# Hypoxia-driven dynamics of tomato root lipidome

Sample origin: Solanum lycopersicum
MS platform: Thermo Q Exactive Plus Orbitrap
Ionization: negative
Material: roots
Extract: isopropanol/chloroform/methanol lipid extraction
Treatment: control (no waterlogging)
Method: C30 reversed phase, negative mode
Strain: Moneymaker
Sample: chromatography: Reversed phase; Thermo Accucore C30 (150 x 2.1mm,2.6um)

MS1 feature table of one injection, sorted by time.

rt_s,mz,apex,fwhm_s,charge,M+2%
1445,158.9812,8.5e4,19,-,-
1445,160.9344,6.8e4,16,-,-
1446,160.9173,4.4e5,21,-,-
1446,101.9323,4.0e5,24,-,-
1446,136.8904,2.0e5,24,-,-
1446,112.9459,1.7e5,3,-,-
1446,102.9305,1.2e5,19,-,-
1446,214.9087,1.1e5,20,-,-
1447,160.8915,6.5e4,24,-,-
1448,338.8575,7.8e4,23,-,-
1448,162.8923,7.7e4,26,-,-
1448,176.9123,6.8e4,24,-,-
1449,118.9230,5.2e5,10,-,-
1449,117.9177,4.1e5,16,-,-
1449,216.8791,1.4e5,24,-,-
1449,256.9062,1.4e5,22,-,-
1449,128.9272,8.7e4,18,-,-
1449,260.8989,8.5e4,20,-,-
1449,159.0399,8.0e4,14,-,-
1449,144.9167,7.6e4,14,-,-
1449,144.9792,6.5e4,13,-,-
1451,114.9327,4.6e5,20,-,-
1451,130.9277,2.2e5,13,-,-
1451,131.9143,2.1e5,10,-,-
1451,210.9158,2.1e5,20,-,-
1451,274.8958,1.4e5,22,-,-
1451,335.8559,9.4e4,19,-,-
1451,189.9203,3.0e5,26,-,-
1451,118.9255,2.6e5,14,-,-
1451,145.9300,1.8e5,24,-,-
1451,147.9200,1.4e5,45,-,-
1451,118.9351,1.4e5,24,-,-
1451,148.9176,1.2e5,147,-,-
1451,160.9900,9.7e4,20,-,-
1451,180.9723,7.7e4,27,-,-
1452,336.8556,1.7e5,23,-,-
1452,271.0160,1.4e5,23,-,-
1452,317.0057,9.2e4,20,-,-
1452,171.0653,8.0e4,91,-,-
1452,135.8935,7.3e4,24,-,-
1454,112.9802,2.1e5,10,-,-
1454,100.9245,2.3e5,2,-,-
1454,113.0231,2.1e5,13,-,-
1456,112.9804,1.8e5,10,-,-
1456,113.0223,1.6e5,7,-,-
1456,158.9897,9.8e4,19,-,-
1456,158.9818,7.1e4,14,-,-
1459,146.9217,2.0e5,55,-,-
1459,752.6775,1.5e5,7,1,19
1462,113.0234,1.4e5,2,-,-
1466,134.8933,3.4e5,3,-,-
1467,859.6670,2.3e5,7,1,-
1467,113.0235,1.9e5,4,-,-
1467,158.9671,6.5e4,7,-,-
1469,113.9248,4.6e5,5,-,-
1469,112.9458,1.9e5,8,-,-
1469,147.9200,1.3e5,152,-,-
1471,112.9801,2.1e5,18,-,-
1471,131.9144,1.8e5,35,-,-
1471,113.0224,2.1e5,10,-,-
1471,115.9591,7.5e4,10,-,-
1471,159.0382,6.9e4,11,-,-
1472,117.9177,3.1e5,6,-,-
1472,740.6778,1.1e5,6,1,-
1472,115.9227,7.1e4,28,-,-
1472,158.9087,6.6e4,7,-,-
1473,330.8569,1.1e5,32,1,-
1473,101.9226,8.1e4,37,-,-
1474,200.8582,5.2e5,32,-,-
1474,133.9223,4.5e5,35,1,-
1474,118.9228,4.3e5,14,-,-
1474,256.9062,1.5e5,32,-,-
1474,134.9205,1.1e5,19,-,-
1474,338.8576,8.8e4,32,-,-
1474,158.9675,8.6e4,16,-,-
1474,160.9900,7.0e4,29,-,-
1474,113.9248,5.4e5,6,-,-
1474,142.9278,4.3e5,31,-,-
1474,114.9327,3.7e5,36,-,-
1474,160.9173,3.6e5,38,-,-
1474,213.9101,3.2e5,32,1,-
1474,101.9323,3.0e5,34,-,-
1474,259.9006,2.9e5,32,1,-
1474,130.9277,1.9e5,11,-,-
1474,112.9462,1.7e5,7,-,-
1474,274.8958,1.4e5,22,-,-
1474,333.8559,1.3e5,32,-,-
1474,201.8583,1.2e5,30,-,-
1474,214.9087,1.0e5,32,-,-
1474,199.8503,9.6e4,22,-,-
1474,299.9190,7.9e4,10,-,-
1474,102.9305,7.9e4,32,-,-
1474,158.9107,7.2e4,19,-,-
1475,135.8935,1.0e5,13,-,-
1478,113.0230,2.4e5,12,-,-
1478,103.0386,1.4e5,91,-,-
1478,260.8989,8.5e4,32,-,-
1478,159.0393,7.4e4,18,-,-
1478,873.6819,6.5e4,7,-,-
1478,148.9379,6.4e4,95,-,-
1479,118.9351,1.1e5,35,-,-
1480,158.9897,8.5e4,30,-,-
1482,112.9463,1.7e5,3,-,-
1482,242.9056,7.1e4,22,-,-
1484,627.5722,1.8e5,9,1,14
1484,336.8555,1.9e5,32,-,-
1485,112.9448,1.8e5,10,-,-
1485,334.8546,1.4e5,32,-,-
1485,115.9159,6.9e4,8,-,-
1485,118.9315,6.8e4,24,-,-
1485,115.8784,6.5e4,10,-,-
1485,303.8984,6.4e4,22,1,-
1486,335.8559,9.7e4,22,-,-
1487,113.9248,4.9e5,13,-,-
1487,227.9815,7.3e4,32,-,-
1487,113.0229,2.3e5,18,-,-
1487,130.9277,2.0e5,13,-,-
1487,210.9158,1.9e5,32,-,-
1487,159.0397,7.0e4,10,-,-
1487,115.9595,6.9e4,6,-,-
1488,112.9806,2.1e5,25,-,-
1488,158.9681,7.6e4,33,-,-
1488,115.9155,7.3e4,24,-,-
1489,228.9054,2.3e5,34,-,-
1489,112.9462,1.5e5,7,-,-
1490,158.9689,6.9e4,8,-,-
1491,130.9277,1.7e5,3,-,-
1491,433.3687,1.1e5,33,-,-
1491,885.6828,2.7e5,6,1,19
1493,873.6828,8.8e4,7,1,32
1493,294.9503,1.8e5,18,1,-
1494,112.9803,2.1e5,15,-,-
1494,112.9807,1.8e5,4,-,-
1494,130.9277,1.5e5,15,-,-
1494,317.0058,7.0e4,32,-,-
1496,197.9624,1.2e5,16,-,-
1496,248.9602,4.1e5,16,1,-
1496,280.8982,1.6e5,6,1,-
1497,112.9804,1.7e5,8,-,-
1498,113.9248,3.8e5,10,-,-
1498,113.0241,1.1e5,6,-,-
1498,271.0160,1.8e5,30,1,-
1499,332.8548,7.7e4,31,-,-
1502,722.4711,8.8e4,7,-,-
1503,868.6800,7.3e4,5,1,19
1503,146.9222,1.7e5,37,-,-
1503,112.9463,1.1e5,3,-,-
1503,722.9729,7.4e4,8,2,-
1504,112.9800,1.6e5,11,-,-
1505,133.9223,2.3e5,4,-,-
1505,113.0233,1.8e5,3,-,-
1505,113.9875,5.1e5,4,-,-
1506,216.8532,2.6e5,19,-,-
1506,146.9218,1.6e5,8,-,-
1506,239.0593,8.2e4,6,-,-
1508,145.9300,3.3e5,5,-,-
1508,117.0179,2.8e5,5,-,-
1508,112.9803,2.3e5,18,-,-
1508,131.0337,1.8e5,52,-,-
1508,100.9659,1.7e5,5,-,-
1508,158.9896,1.7e5,7,-,-
1508,128.9272,1.3e5,5,-,-
1508,129.0180,9.6e4,482,-,-
1508,174.9331,8.4e4,8,-,-
1508,112.9975,7.9e4,5,-,-
1508,146.9378,7.7e4,5,-,-
1511,222.8777,3.0e5,29,-,-
1511,220.8769,2.2e5,10,-,-
1511,216.8791,2.0e5,8,-,-
1511,221.8783,1.3e5,11,-,-
1511,899.6982,1.2e5,8,1,19
1511,218.8774,1.2e5,11,-,-
1511,188.8869,8.3e4,16,-,-
1511,187.8879,7.2e4,13,-,-
1511,159.8928,6.9e4,8,-,-
1513,113.9248,3.2e5,10,-,-
1513,197.9624,1.6e5,10,-,-
1513,159.0652,1.2e5,42,-,-
1513,128.0340,9.7e4,207,-,-
1515,117.9177,2.1e5,18,-,-
1516,294.9502,2.1e5,11,-,-
1517,887.6982,3.7e5,5,1,21
1517,856.6800,8.6e4,5,1,-
1517,731.6348,8.1e4,6,1,-
1517,243.9528,7.4e4,11,-,-
1518,113.0228,2.5e5,8,-,-
1518,146.9220,1.9e5,12,1,-
1519,158.9896,1.0e5,54,-,-
1519,159.0386,6.7e4,12,-,-
1520,112.9805,2.1e5,16,-,-
1520,113.9248,4.1e5,6,-,-
1520,112.9448,2.1e5,9,-,-
1521,117.9235,7.1e4,6,-,-
1522,317.0057,8.4e4,24,-,-
1522,158.9813,6.5e4,11,-,-
1523,112.9803,2.2e5,7,-,-
1523,336.8555,2.0e5,27,-,-
1523,130.9277,1.7e5,88,-,-
1523,667.6035,8.7e4,7,1,-
1523,158.9673,7.9e4,17,-,-
1523,115.9151,6.7e4,9,-,-
1524,242.9055,6.6e4,24,-,-
1525,113.9248,4.5e5,5,-,-
1525,117.9177,2.9e5,78,-,-
1525,260.8989,8.5e4,25,-,-
1527,271.0160,2.4e5,27,-,-
1527,113.0233,2.4e5,8,-,-
1527,100.9245,2.3e5,59,-,-
1527,330.8569,1.3e5,28,-,-
1528,200.8581,4.8e5,27,-,-
1528,113.9248,4.3e5,3,-,-
1528,133.9223,3.7e5,91,-,-
1528,142.9278,3.6e5,92,-,-
1528,118.9228,3.6e5,24,-,-
1528,112.9802,2.1e5,13,-,-
1528,210.9158,1.9e5,24,-,-
1528,256.9062,1.4e5,27,-,-
1528,134.9205,9.8e4,26,-,-
1528,199.8503,8.9e4,26,-,-
1528,115.9592,6.6e4,5,-,-
1529,248.9602,4.2e5,11,-,-
1529,146.9265,8.9e4,29,-,-
1530,259.9006,2.7e5,26,1,-
1530,280.8982,1.6e5,10,1,-
1530,201.8583,1.2e5,25,-,-
1530,214.9087,9.5e4,25,-,-
1531,213.9101,3.7e5,25,1,-
1531,115.8793,6.5e4,16,-,-
1531,338.8576,9.1e4,25,-,-
1531,176.9123,6.9e4,21,-,-
1531,115.9150,6.5e4,7,-,-
1531,158.9090,6.5e4,28,-,-
1532,112.9449,1.9e5,11,-,-
1532,334.8546,1.5e5,24,-,-
1532,333.8558,1.5e5,27,-,-
1532,274.8957,1.2e5,25,-,-
1532,335.8560,1.0e5,25,-,-
1532,332.8549,7.6e4,27,-,-
1533,112.9805,2.0e5,10,-,-
1535,113.0229,2.4e5,5,-,-
1536,112.9802,2.1e5,12,-,-
1536,882.6957,1.5e5,5,1,19
1539,112.9451,1.9e5,3,-,-
1539,146.9221,1.5e5,23,-,-
1540,913.7140,3.4e5,6,1,24
1542,113.9248,3.1e5,5,-,-
1542,113.0237,1.9e5,12,-,-
1544,887.6980,1.5e5,6,1,20
1544,158.9687,7.1e4,14,-,-
1544,158.9675,6.4e4,17,-,-
1545,113.9248,4.0e5,5,-,-
1545,112.9803,2.1e5,23,-,-
1546,259.9006,2.5e5,11,-,-
1546,201.8583,1.0e5,55,-,-
1547,113.0230,2.5e5,22,-,-
1547,274.8957,1.3e5,9,-,-
1547,260.8990,8.8e4,9,-,-
1548,332.8550,8.2e4,10,-,-
1549,333.8559,1.6e5,10,-,-
1549,150.8884,7.2e4,48,-,-
1549,336.8556,2.5e5,10,-,-
1549,256.9062,1.2e5,10,-,-
1549,335.8559,1.0e5,10,-,-
1550,239.0594,7.1e4,5,-,-
1552,162.8923,1.2e5,29,-,-
1553,221.8783,1.9e5,13,-,-
1553,149.9357,5.2e5,147,-,-
1553,222.8777,4.5e5,13,-,-
1553,180.9722,3.1e5,10,-,-
1553,261.9141,2.6e5,15,-,-
1553,146.9222,2.1e5,26,-,-
1553,218.8774,1.8e5,13,-,-
1553,190.8875,1.6e5,13,-,-
1553,341.8572,1.4e5,13,-,-
1553,236.0826,1.2e5,282,-,-
1553,342.8548,1.2e5,12,-,-
1553,146.9648,1.1e5,11,-,-
1553,163.8393,9.2e4,10,-,-
1553,293.0490,8.2e4,6,-,-
1553,165.8363,7.6e4,9,-,-
1555,216.8791,2.7e5,13,-,-
1555,160.8916,7.9e4,12,-,-
1556,188.8869,1.1e5,13,-,-
1556,192.8557,6.9e4,10,-,-
1557,280.8983,5.1e5,9,-,-
1557,190.8585,9.6e4,12,-,-
1558,241.8563,7.9e4,9,-,-
1558,170.8323,7.3e4,10,-,-
1559,243.9529,1.3e5,10,-,-
1559,319.8726,7.4e4,9,-,-
1560,913.7142,1.9e5,5,1,18
1560,340.9402,7.2e4,8,-,-
1561,199.8503,7.1e4,55,-,-
1563,112.9875,2.2e5,15,-,-
1563,901.7137,7.0e4,6,1,-
1564,113.9248,3.4e5,5,-,-
1564,112.9799,2.0e5,5,-,-
1565,112.9454,2.0e5,7,-,-
1566,112.9806,2.0e5,6,-,-
1566,113.0222,1.7e5,3,-,-
1566,209.8492,1.2e5,26,-,-
1566,239.0594,6.9e4,6,-,-
1568,113.9248,3.3e5,7,-,-
1568,210.8483,1.2e5,25,-,-
1568,211.8500,6.9e4,23,-,-
1574,927.7296,2.2e5,8,1,-
1574,113.0216,8.6e4,3,-,-
1575,695.6350,7.1e4,7,1,-
1576,113.0227,2.4e5,4,-,-
1577,100.9245,2.1e5,28,-,-
1577,338.8575,1.1e5,33,-,-
1577,214.8509,7.5e4,25,-,-
1577,214.8458,6.7e4,22,-,-
1579,915.7297,2.4e5,5,1,20
1579,112.9457,2.0e5,5,-,-
1580,113.0237,2.1e5,8,-,-
1580,150.8884,8.3e4,26,-,-
1581,113.9248,3.5e5,8,-,-
1581,112.9808,2.1e5,15,-,-
1581,239.0593,6.7e4,5,-,-
1582,112.9444,1.8e5,8,-,-
1582,335.8560,1.2e5,34,-,-
1582,134.9205,7.6e4,13,-,-
1582,158.9673,7.1e4,29,-,-
1582,113.0225,2.4e5,3,-,-
1582,228.9937,8.6e4,239,-,-
1583,200.8582,4.5e5,43,-,-
1583,336.8555,2.5e5,30,-,-
1583,112.9803,2.3e5,24,-,-
1583,334.8546,1.7e5,29,-,-
1583,333.8559,1.6e5,29,-,-
1583,330.8569,1.5e5,27,1,58
1583,274.8958,1.1e5,30,-,-
1585,213.9101,3.5e5,55,1,-
1585,317.0057,1.1e5,18,1,-
1587,294.9502,5.4e5,13,-,-
1587,280.8983,4.9e5,13,-,-
1587,260.9162,1.5e5,60,-,-
1587,281.8982,6.6e4,13,-,-
1589,927.7296,1.4e5,5,1,-
1589,168.8352,7.4e4,12,-,-
1591,799.6977,6.5e4,6,-,-
1592,224.8798,1.7e5,14,-,-
1593,180.9722,3.9e5,11,-,-
1593,219.8782,2.9e5,13,-,-
1593,220.8770,2.9e5,13,-,-
1593,163.8393,1.4e5,10,-,-
1593,146.9648,1.3e5,12,-,-
1593,165.8363,1.3e5,10,-,-
1593,190.8585,1.3e5,12,-,-
1593,187.8880,1.1e5,11,-,-
1593,293.0492,1.1e5,9,-,-
1593,241.8563,1.0e5,12,-,-
1593,192.8557,1.0e5,12,-,-
1593,184.8889,9.9e4,12,1,-
1593,170.8323,9.5e4,12,-,-
1593,160.8916,9.1e4,11,-,-
1593,159.8928,8.4e4,11,-,-
1593,183.8970,8.2e4,12,-,-
1593,195.0243,7.9e4,11,-,-
1593,313.0787,7.9e4,6,-,-
1593,243.8533,7.0e4,12,-,-
1593,144.0266,7.0e4,7,-,-
1593,189.8882,6.6e4,12,-,-
1593,173.8681,6.5e4,11,-,-
1595,239.0594,1.2e5,6,-,-
1595,154.9726,1.1e5,11,-,-
1595,235.0847,1.1e5,293,-,-
1595,156.8938,9.0e4,16,-,-
1595,295.9504,6.5e4,12,-,-
1596,113.0229,2.0e5,9,-,-
1599,112.9445,1.5e5,4,-,-
1599,683.6348,2.3e5,7,1,-
1600,146.9215,1.2e5,13,-,-
1601,915.7297,2.9e5,6,1,21
1601,112.9456,2.0e5,15,-,-
1603,112.9802,2.5e5,14,-,-
1603,112.9808,1.9e5,10,-,-
1604,332.8549,8.3e4,23,-,-
1606,929.7451,9.7e4,5,1,-
1607,113.0235,2.0e5,6,-,-
1608,197.9624,5.5e5,7,-,-
1608,280.8983,4.6e5,7,1,-
1608,221.8783,1.2e5,10,-,-
1608,165.8363,7.2e4,7,-,-
1608,154.9725,7.0e4,7,-,-
1608,170.8323,6.9e4,9,-,-
1608,192.8558,6.5e4,8,-,-
1608,163.8393,6.5e4,9,-,-
1610,295.9503,6.6e4,7,-,-
1610,113.0225,2.3e5,4,-,-
1611,158.9897,8.9e4,34,-,-
1613,941.7450,4.8e5,5,1,24
1615,929.7453,1.8e5,6,1,25
1617,112.9803,2.6e5,26,-,-
1617,335.8560,1.2e5,8,-,-
1618,113.9248,3.3e5,36,-,-
1618,336.8555,2.4e5,23,-,-
1618,333.8559,1.6e5,23,-,-
1618,330.8569,1.3e5,24,-,-
